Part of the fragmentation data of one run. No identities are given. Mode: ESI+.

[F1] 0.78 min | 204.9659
STRONG (>10%): 188.0704	189.0720	146.0606	141.0590	109.1027	171.0654	204.9696	159.0956	84.9630	161.0927

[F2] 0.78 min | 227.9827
STRONG (>10%): 204.9661	181.0534	170.1285	224.9335	212.1011	211.1078	197.1585	171.1408	156.0776	169.0740

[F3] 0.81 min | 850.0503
STRONG (>10%): 808.0027	850.0566	809.0034	675.9823	299.9276
WEAK (<10%): 655.9758	543.9481	317.9322	319.9349	693.9940

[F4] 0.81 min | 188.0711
STRONG (>10%): 188.0674	143.0772	153.0945	170.0594	84.9651	146.0574	99.0422	181.9529	144.0818	163.9410

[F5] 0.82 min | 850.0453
STRONG (>10%): 807.9999	809.0099	675.9819
WEAK (<10%): 655.9790	245.9375	228.9100	319.9313	315.9416	368.9948	695.9747

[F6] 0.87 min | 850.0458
STRONG (>10%): 807.9995	850.0425	809.0052	675.9786
WEAK (<10%): 543.9585	583.9675	175.9906	320.9102	563.9785	695.9822

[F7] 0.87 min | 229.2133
STRONG (>10%): 229.2143	183.1101	109.0998	124.0825	150.0658	205.9757
WEAK (<10%): 227.1941	193.0913	181.9450	97.8820

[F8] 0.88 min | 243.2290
STRONG (>10%): 243.2294	172.9807	201.1800	227.0781	224.2065	191.1766	227.1222	109.1008	95.0819	169.0845

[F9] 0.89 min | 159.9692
STRONG (>10%): 159.9675	97.9671	123.0790	143.0663

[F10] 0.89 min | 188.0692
STRONG (>10%): 188.0680	173.0452	146.9611	117.0683	112.0786	181.9528
WEAK (<10%): 146.0682

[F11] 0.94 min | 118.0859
STRONG (>10%): 118.0879	99.0444

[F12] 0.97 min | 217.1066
STRONG (>10%): 217.1040	180.0157	174.9533

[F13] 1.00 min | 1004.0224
STRONG (>10%): 944.0187	945.0142	761.1509	761.2830	463.1250	783.1219	424.9760
WEAK (<10%): 371.0792	437.1068	293.1756

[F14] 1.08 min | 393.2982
STRONG (>10%): 347.1906	329.1761	309.1429	159.0892	167.0345	165.0334	229.1998	345.1695	243.1250	348.0073

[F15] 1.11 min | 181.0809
STRONG (>10%): 141.9584	159.9743	132.0852	113.9661	121.1022	129.9767	97.9626	95.9725	177.9818	157.9773

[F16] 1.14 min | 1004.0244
STRONG (>10%): 943.9939	944.9830	576.4772	311.1759	377.8906	946.0247
WEAK (<10%): 289.0320	675.0290	222.9591	616.9200

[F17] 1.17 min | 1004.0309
STRONG (>10%): 943.9880	944.9920	238.9587	315.1854	508.8514
WEAK (<10%): 245.0617	433.1729	519.3743	696.6756	538.2922

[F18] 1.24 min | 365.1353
STRONG (>10%): 365.1316	319.1569	320.1577	325.1670	342.1703	300.1390	213.0406	301.1314	317.1976	262.9777

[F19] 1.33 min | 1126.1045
STRONG (>10%): 205.0982	922.0179	188.0714
WEAK (<10%): 189.0671	923.0233	789.9752	342.9320	206.1084	678.0146	1015.9805

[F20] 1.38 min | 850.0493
STRONG (>10%): 808.0024	850.0569	809.0087	675.9840	246.9251
WEAK (<10%): 563.9724	391.9344	359.9449	339.9329	810.0012

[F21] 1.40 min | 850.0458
STRONG (>10%): 807.9963	850.0580	809.0055
WEAK (<10%): 675.9860	317.9491	543.9782	232.9208	563.9823	583.9570	246.9335

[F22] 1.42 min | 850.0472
STRONG (>10%): 807.9985	850.0491	809.0035	675.9786
WEAK (<10%): 431.9453	695.9852	319.9340	543.9590	245.9365	451.9532

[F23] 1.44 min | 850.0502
STRONG (>10%): 807.9980	850.0458	808.9966	431.9438
WEAK (<10%): 675.9807	563.9563	389.9760	299.9237	636.9679	348.9731

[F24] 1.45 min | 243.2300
STRONG (>10%): 243.2289	206.1912	126.0989	183.0554	149.0879	227.2028
WEAK (<10%): 201.1833	223.1993	185.1446

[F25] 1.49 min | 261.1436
STRONG (>10%): 244.1156	225.1582	175.9588	86.0968	132.1049	221.0249	166.9957	132.1627	243.1923	198.0716

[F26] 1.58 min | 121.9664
STRONG (>10%): 121.9652	122.0961

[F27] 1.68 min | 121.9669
STRONG (>10%): 121.9647	122.0572	121.1040	122.0171

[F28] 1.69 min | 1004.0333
STRONG (>10%): 943.9909	944.9825	945.9910	80.9462	86.0546
WEAK (<10%): 944.1085	464.0187	225.1183	785.0490	467.9943

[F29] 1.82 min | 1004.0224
STRONG (>10%): 944.0034	945.0012	294.0558	1000.9582	392.8448	312.1860	938.9444	183.0578	678.0063	566.6182

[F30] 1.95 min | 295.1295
STRONG (>10%): 278.0961	166.0887	248.9990	121.0876	232.0955	189.0181	144.9957	289.1620	237.2216	288.8181

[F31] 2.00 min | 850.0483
STRONG (>10%): 807.9992	850.0513	808.9989	675.9937	563.9682
WEAK (<10%): 348.9729	655.9734	431.9469	299.9271	451.9406

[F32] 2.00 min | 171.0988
STRONG (>10%): 171.0970	109.9615
WEAK (<10%): 146.9938	130.0091

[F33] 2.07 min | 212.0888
STRONG (>10%): 212.0857	195.1243	166.0851	99.0391	125.0607	109.0985	193.1926	207.9391
WEAK (<10%): 187.9527	91.1147

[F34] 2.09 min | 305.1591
STRONG (>10%): 137.0583	89.0556	269.2422	266.1526	224.0763	262.9682

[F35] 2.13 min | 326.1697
STRONG (>10%): 280.1635	281.1620	248.1685	109.0649	180.1430	297.1284	278.1083	320.1733	171.1107	235.1352

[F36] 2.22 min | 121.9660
STRONG (>10%): 121.9654
WEAK (<10%): 104.9561	87.5224

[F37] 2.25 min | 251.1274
STRONG (>10%): 193.0833	234.2105	180.9554	186.1483	175.1116	208.8997

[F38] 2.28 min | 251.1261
STRONG (>10%): 217.1060	233.1463	105.0659	99.0396	236.1817

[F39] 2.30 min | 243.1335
STRONG (>10%): 197.1294	103.0727	121.0799	212.0267	167.1064	132.0950	224.1743	153.0919	183.1818	202.0987

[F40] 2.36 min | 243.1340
STRONG (>10%): 243.1306	132.1038	207.1389	101.0609	199.1288	167.1007	91.0544	124.0122	197.1220	94.0742

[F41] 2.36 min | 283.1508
STRONG (>10%): 283.1534	265.1501	199.1628	192.1702	141.1276	263.1650	121.1036	206.1214	97.0983	245.2224

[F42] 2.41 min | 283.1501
STRONG (>10%): 283.1516	209.1936	265.1384	247.2078	261.1253	181.1590	229.1924	131.0494	265.2579	245.2210

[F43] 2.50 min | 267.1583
STRONG (>10%): 249.1112	250.1129	204.0726	83.0882	171.0762	194.0896	219.0884	192.1850	172.0633	220.1057

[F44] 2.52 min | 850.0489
STRONG (>10%): 808.0013	850.0471	808.9933	543.9602	563.9509
WEAK (<10%): 655.9647	675.9604	675.9853	676.9894	245.9324

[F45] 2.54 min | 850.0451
STRONG (>10%): 808.0012	850.0400	809.0020	675.9824
WEAK (<10%): 299.9249	499.1549	563.9656	220.9655	308.0168	543.9546

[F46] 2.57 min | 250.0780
STRONG (>10%): 213.1118	245.9659	133.9568	163.0022	221.1124	210.0873	199.0787	159.0789	205.0941	231.1154

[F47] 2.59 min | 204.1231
STRONG (>10%): 158.1202	186.1107	185.1210	143.1099	102.0540
WEAK (<10%): 84.9464

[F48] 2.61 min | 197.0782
STRONG (>10%): 197.0803	164.0404	179.1078	147.0062	150.9757	109.9628	115.0744	173.0023

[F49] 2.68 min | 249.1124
STRONG (>10%): 249.1146
WEAK (<10%): 235.0802	189.1128	189.0903	131.9768	170.0677	187.0744	193.0836	174.0621	231.0921

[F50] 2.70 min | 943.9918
STRONG (>10%): 943.9857	476.0538	575.2087	357.1391	730.0094	249.1101	422.5071	483.1332
WEAK (<10%): 767.9859	287.1252

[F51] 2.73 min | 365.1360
STRONG (>10%): 365.1369	317.1759	337.1748	299.1350	305.1779	341.1753	293.1743	281.1057	319.1634	217.0743

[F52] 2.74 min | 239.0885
STRONG (>10%): 134.0954	193.0980	105.0329	192.1082	220.1000	181.0814	166.0892	165.1629	213.0128	209.1857

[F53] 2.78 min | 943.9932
STRONG (>10%): 944.0052	598.2039	301.0785	484.2002
WEAK (<10%): 631.2026	507.4903	618.2203	367.1290	458.1942	907.2877

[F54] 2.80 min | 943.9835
STRONG (>10%): 139.0499	623.1106	228.0722	369.1958	573.0292	515.1868	372.8640	453.0768	499.1054	575.2087

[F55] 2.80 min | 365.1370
STRONG (>10%): 365.1375	167.0712	207.0658	331.1788	230.0874	320.1605	281.1161	290.1424	301.1432	321.1397

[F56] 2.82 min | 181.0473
STRONG (>10%): 159.9666	153.0505	139.9888	131.9742	171.0643

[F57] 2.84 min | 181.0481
STRONG (>10%): 181.0474	159.9680	141.9543	177.9714	131.9752	176.9916

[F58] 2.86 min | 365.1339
STRONG (>10%): 365.1330	319.1609	109.0676	327.9910	337.2061	283.0571	193.0032	264.1622	363.1960	244.0456

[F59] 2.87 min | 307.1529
STRONG (>10%): 207.1380	148.9902	265.0187	175.1320	261.9966	212.9940	278.9972	139.0741	211.0240	230.1109

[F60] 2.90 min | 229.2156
STRONG (>10%): 229.2180	89.9404	168.1355	151.1145	206.9757	204.9717
WEAK (<10%): 117.0900	213.1046	154.1300	189.9791

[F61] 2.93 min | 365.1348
STRONG (>10%): 365.1364	363.1730	319.1547	111.0781	336.1662	308.1963	237.1026	151.0755	338.2202	344.1646

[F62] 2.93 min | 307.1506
STRONG (>10%): 307.1503	121.0376	305.1503	143.1140	305.1684	281.9017	271.1490	291.1646	181.0366	262.0284

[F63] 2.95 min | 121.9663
STRONG (>10%): 121.9670	105.0341

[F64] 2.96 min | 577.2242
STRONG (>10%): 577.2277	445.1830	267.1515	246.0530
WEAK (<10%): 120.0822	315.1275	152.0439	251.0330	299.1169	239.0203

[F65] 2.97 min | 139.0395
STRONG (>10%): 139.0407	121.0294	117.9531	122.0248

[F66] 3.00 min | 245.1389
STRONG (>10%): 227.1268	125.0917	189.1192	137.0993	230.9377	243.2384	114.0659	171.0998	227.1659	241.8251

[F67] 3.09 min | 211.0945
STRONG (>10%): 211.0966
WEAK (<10%): 97.0298	151.1440	192.0757	193.1499	97.0651	168.0762	154.9837

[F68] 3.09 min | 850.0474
STRONG (>10%): 808.0029	850.0443	808.9999	675.9859
WEAK (<10%): 359.9516	655.9774	246.9259	426.1977	248.9260	543.9700

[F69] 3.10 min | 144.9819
STRONG (>10%): 144.9811	121.9651	131.9602
WEAK (<10%): 127.0423	122.0243	85.0626	126.0989	103.9538

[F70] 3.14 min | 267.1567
STRONG (>10%): 267.1530	249.1110	163.1049	161.0926	111.0829	159.0729	99.0432	143.0871	151.1087	131.9688

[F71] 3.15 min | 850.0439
STRONG (>10%): 807.9965	850.0454	675.9827	809.0093	543.9665	245.9307
WEAK (<10%): 583.9736	655.9629	563.9650	521.0059

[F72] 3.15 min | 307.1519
STRONG (>10%): 307.1479	305.1346	111.1193	265.1430
WEAK (<10%): 248.9926	107.0842	291.1365	153.0923	159.1147	235.0041

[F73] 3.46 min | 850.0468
STRONG (>10%): 807.9958	850.0511	675.9745	809.0049
WEAK (<10%): 245.9465	329.9825	563.9622	543.9612	676.9879	256.9389

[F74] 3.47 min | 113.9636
STRONG (>10%): 113.9615	91.8388

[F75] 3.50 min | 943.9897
STRONG (>10%): 943.9893	309.1451	621.6028	404.0848	827.2657	574.1573
WEAK (<10%): 545.1172	418.1555	485.2305	697.2889

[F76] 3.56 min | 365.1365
STRONG (>10%): 365.1317	177.0601	281.0031	363.2153	283.1446	201.0209	167.0688	324.1076	134.9417	319.1528

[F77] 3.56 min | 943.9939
STRONG (>10%): 943.9941	577.2325	153.0703
WEAK (<10%): 101.0551	435.2481	845.0981	734.4084	281.1415	338.0484	714.4349

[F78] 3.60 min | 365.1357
STRONG (>10%): 363.1805	203.1483	267.1537	279.1265	215.1465	299.1270	191.1465	166.1033	297.1789	338.3988

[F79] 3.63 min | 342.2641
STRONG (>10%): 342.2643	163.0791	309.1998	142.0897	113.0715
WEAK (<10%): 181.0809	326.2216	203.1454	226.9213	281.0939

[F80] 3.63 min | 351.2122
STRONG (>10%): 351.2103	349.2097	349.1900
WEAK (<10%): 211.1277	183.1055	237.2259	148.9924	193.0805	237.1217	287.1987

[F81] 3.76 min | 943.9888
STRONG (>10%): 943.9966	342.1614	855.3375	208.0698	359.1666	253.1563
WEAK (<10%): 177.0931	392.1958	323.1188	832.5503

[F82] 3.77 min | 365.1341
STRONG (>10%): 365.1375	363.1782	191.1009	237.0808	334.2476	111.9003	325.1648	185.0112	224.0740	222.0872

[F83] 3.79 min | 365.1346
STRONG (>10%): 365.1307	305.2129	264.1316	363.2167	210.1068	342.1669	347.2209	328.2211	135.0773	258.0765

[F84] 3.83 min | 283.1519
STRONG (>10%): 265.2517	167.1454	261.2408	240.2239	157.0650	275.1225	143.1095	131.0782	237.2323	99.1127

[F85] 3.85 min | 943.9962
STRONG (>10%): 943.9894	168.1107	217.0856	215.1342	905.9828	300.0983	303.2188	331.1917	278.0940	372.1968

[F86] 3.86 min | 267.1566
STRONG (>10%): 131.0879	251.1597	160.8959	243.9276	126.9838	203.0207	243.0639	224.9860	251.2288	250.1801

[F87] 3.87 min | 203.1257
STRONG (>10%): 165.9613	171.0978	140.0808	113.9648	175.1021	139.0710	179.9698

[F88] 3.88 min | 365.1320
STRONG (>10%): 365.1337	342.1676	293.7004	363.1805	363.2161	177.1273	233.0867	330.1960	115.0724
WEAK (<10%): 319.1521

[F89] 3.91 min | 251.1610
STRONG (>10%): 251.1582
WEAK (<10%): 187.1124	228.1092	233.1623	234.1567	245.0969	235.1585	233.2327	205.1645	207.9797

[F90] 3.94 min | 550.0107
STRONG (>10%): 133.9688	355.2405	223.0923	163.0728	227.9781	526.4911	247.9332	223.0322	251.1370	115.9644

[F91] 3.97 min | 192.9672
STRONG (>10%): 192.9664	174.9501	169.9599	153.9467	151.9498	171.9545	93.0717	159.1191	170.9635	173.9564

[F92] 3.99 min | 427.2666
STRONG (>10%): 427.2679	117.0902	216.1206	366.2742	306.1098	367.2125	253.1196	223.1272	226.0903	363.1967

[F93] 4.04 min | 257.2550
STRONG (>10%): 212.1991	163.0757	239.1326	219.2085
WEAK (<10%): 99.1206	212.2573	125.1008	213.2130	107.0898	191.9616

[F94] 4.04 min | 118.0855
STRONG (>10%): 118.0884
WEAK (<10%): 88.8885

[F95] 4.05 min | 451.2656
STRONG (>10%): 451.2712	261.1131	393.2294	171.0997	449.2827	209.0860	119.0894	263.1025	449.3170	267.1610

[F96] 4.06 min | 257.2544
STRONG (>10%): 257.2532	212.2009	239.1324	219.2083	95.0868	213.1991	220.1930
WEAK (<10%): 225.0365	177.1623	238.2324

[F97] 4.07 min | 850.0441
STRONG (>10%): 807.9988	850.0518	809.0100	675.9854	297.9321
WEAK (<10%): 678.0262	186.0719	319.9568	300.9759	328.9925

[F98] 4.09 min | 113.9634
STRONG (>10%): 113.9652	114.0898	113.0695

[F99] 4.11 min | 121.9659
STRONG (>10%): 121.9651	103.9505	105.0719

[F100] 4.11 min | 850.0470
STRONG (>10%): 808.0060	850.0527	809.0206	675.9932	543.9639
WEAK (<10%): 219.1387	221.9538	451.9490	813.7394	503.9687

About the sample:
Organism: Homo sapiens
Acquired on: maXis
Preparation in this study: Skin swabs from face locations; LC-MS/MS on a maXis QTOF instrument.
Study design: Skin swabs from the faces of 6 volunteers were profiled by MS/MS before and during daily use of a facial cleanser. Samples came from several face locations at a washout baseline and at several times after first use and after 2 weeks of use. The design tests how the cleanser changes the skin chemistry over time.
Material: facial skin swab
Time: day 14, 88 hours after use
Treatment: Colgate facial cleanser
Data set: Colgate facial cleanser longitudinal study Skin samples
